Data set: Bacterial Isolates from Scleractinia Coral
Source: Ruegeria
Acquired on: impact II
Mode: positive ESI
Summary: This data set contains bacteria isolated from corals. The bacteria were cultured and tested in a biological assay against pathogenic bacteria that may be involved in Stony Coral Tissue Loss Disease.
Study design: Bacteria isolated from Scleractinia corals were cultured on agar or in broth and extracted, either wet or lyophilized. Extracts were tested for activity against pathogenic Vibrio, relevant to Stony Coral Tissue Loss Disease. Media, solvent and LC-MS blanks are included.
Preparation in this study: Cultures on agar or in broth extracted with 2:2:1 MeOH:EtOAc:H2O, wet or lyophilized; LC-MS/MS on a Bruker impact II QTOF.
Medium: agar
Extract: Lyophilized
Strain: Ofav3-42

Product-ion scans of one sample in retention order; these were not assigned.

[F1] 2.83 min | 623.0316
Mass	540.010	477.992	623.036	558.021	393.973	475.997	455.990	413.979	331.956	415.975	351.962	289.945	541.013	269.938	457.986	125.992	290.929	329.961	395.969	373.967	353.958	333.952
rel_int	1.00	0.55	0.49	0.47	0.46	0.43	0.38	0.30	0.28	0.25	0.19	0.18	0.14	0.13	0.12	0.11	0.10	0.09	0.09	0.09	0.09	0.09

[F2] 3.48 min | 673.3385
Mass	116.070	316.187	173.128	70.065
rel_int	1.00	0.87	0.58	0.04

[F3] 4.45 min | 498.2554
Mass	70.065	351.202	183.149	379.197	266.114	498.254	496.279	86.097
rel_int	1.00	0.54	0.43	0.31	0.13	0.12	0.06	0.03

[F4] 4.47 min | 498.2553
Mass	70.065	351.202	183.149	379.197	266.113	498.256	496.278	86.096	120.066
rel_int	1.00	0.47	0.41	0.27	0.16	0.10	0.06	0.04	0.03

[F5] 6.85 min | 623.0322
Mass	540.006	623.032	393.970	477.989	455.986	331.953	413.976	217.133	351.960	289.943	415.973	269.936	125.991	360.191	70.064	353.957	373.963	287.948	245.128	229.921	168.001	248.979
rel_int	1.00	1.00	0.59	0.55	0.39	0.39	0.36	0.32	0.29	0.27	0.27	0.22	0.15	0.14	0.13	0.12	0.12	0.10	0.09	0.07	0.07	0.06

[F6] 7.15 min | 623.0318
Mass	540.007	623.033	477.990	393.971	455.988	558.017	413.977	331.954	351.961	289.944	290.928	269.937	125.991	311.948	353.955	333.950	395.968	274.932	70.065	217.134	309.951	186.963
rel_int	1.00	0.92	0.62	0.56	0.44	0.43	0.42	0.38	0.27	0.25	0.17	0.17	0.16	0.14	0.14	0.14	0.13	0.11	0.09	0.09	0.09	0.08

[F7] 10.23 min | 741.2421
Mass	741.241	469.245	261.123	349.222	425.218	192.100	121.028
rel_int	1.00	0.27	0.20	0.15	0.09	0.08	0.04

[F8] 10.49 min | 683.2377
Mass	683.238	261.123	469.245	349.224	272.059	176.070	425.218	480.181	121.028	235.144
rel_int	1.00	0.26	0.24	0.19	0.15	0.11	0.08	0.08	0.06	0.05

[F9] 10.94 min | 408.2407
Mass	156.032	138.022	408.241	390.232	95.085
rel_int	1.00	0.65	0.35	0.07	0.05

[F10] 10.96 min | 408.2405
Mass	156.032	138.022	408.241	95.085	390.230
rel_int	1.00	0.78	0.26	0.05	0.05

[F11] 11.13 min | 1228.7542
Mass	410.257	156.032	819.507	392.246
rel_int	1.00	0.33	0.11	0.05

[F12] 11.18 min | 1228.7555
Mass	410.257	156.032	819.506	392.246
rel_int	1.00	0.33	0.10	0.05

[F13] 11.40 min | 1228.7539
Mass	410.257	156.032	819.508	392.247
rel_int	1.00	0.36	0.11	0.05

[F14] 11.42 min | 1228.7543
Mass	410.256	156.032	819.505	392.246
rel_int	1.00	0.37	0.12	0.05

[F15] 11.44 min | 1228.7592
Mass	410.257	156.032	819.506	392.247
rel_int	1.00	0.35	0.12	0.05

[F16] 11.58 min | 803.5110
Mass	156.032	394.262	410.257	138.021	392.246
rel_int	1.00	0.24	0.17	0.12	0.02

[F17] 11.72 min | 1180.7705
Mass	156.032	394.262	787.516	158.028
rel_int	1.00	0.58	0.11	0.04

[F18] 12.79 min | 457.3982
Mass	457.398	116.070	70.065	112.075	74.023
rel_int	1.00	0.54	0.16	0.06	0.05

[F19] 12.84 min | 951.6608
Mass	441.368	115.086	423.358	405.347	133.097	70.065
rel_int	1.00	0.59	0.17	0.09	0.05	0.02

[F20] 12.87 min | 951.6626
Mass	441.368	115.086	423.358	405.347	133.097
rel_int	1.00	0.56	0.16	0.10	0.04

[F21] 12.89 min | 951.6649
Mass	441.369	115.086	423.359	405.348	133.097	157.097
rel_int	1.00	0.56	0.17	0.09	0.05	0.02

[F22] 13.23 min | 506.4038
Mass	104.107	506.404	132.101	72.080	86.096
rel_int	1.00	0.57	0.20	0.08	0.03

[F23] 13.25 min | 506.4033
Mass	104.107	506.405	132.102	353.304	86.096	72.080
rel_int	1.00	0.64	0.18	0.08	0.04	0.03

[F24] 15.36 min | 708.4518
Mass	247.172	708.452	412.182	95.086
rel_int	1.00	0.38	0.26	0.02

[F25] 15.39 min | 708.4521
Mass	247.173	708.453	412.183	156.032	95.085
rel_int	1.00	0.32	0.24	0.04	0.03

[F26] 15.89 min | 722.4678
Mass	275.204	722.471	440.213	287.204
rel_int	1.00	0.32	0.19	0.06

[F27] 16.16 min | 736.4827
Mass	275.204	736.486	440.214	156.033	458.223	376.217	95.085
rel_int	1.00	0.27	0.21	0.11	0.04	0.03	0.03

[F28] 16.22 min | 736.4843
Mass	275.204	736.483	440.213	156.032	458.223	376.215	95.085
rel_int	1.00	0.35	0.25	0.07	0.06	0.03	0.02

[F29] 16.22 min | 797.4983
Mass	287.204	625.485	797.498	259.210	184.074	97.101	83.086
rel_int	1.00	0.27	0.11	0.05	0.04	0.03	0.02

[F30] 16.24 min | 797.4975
Mass	287.204	625.484	797.498	259.209	184.073	97.101	83.085
rel_int	1.00	0.28	0.13	0.06	0.04	0.03	0.02
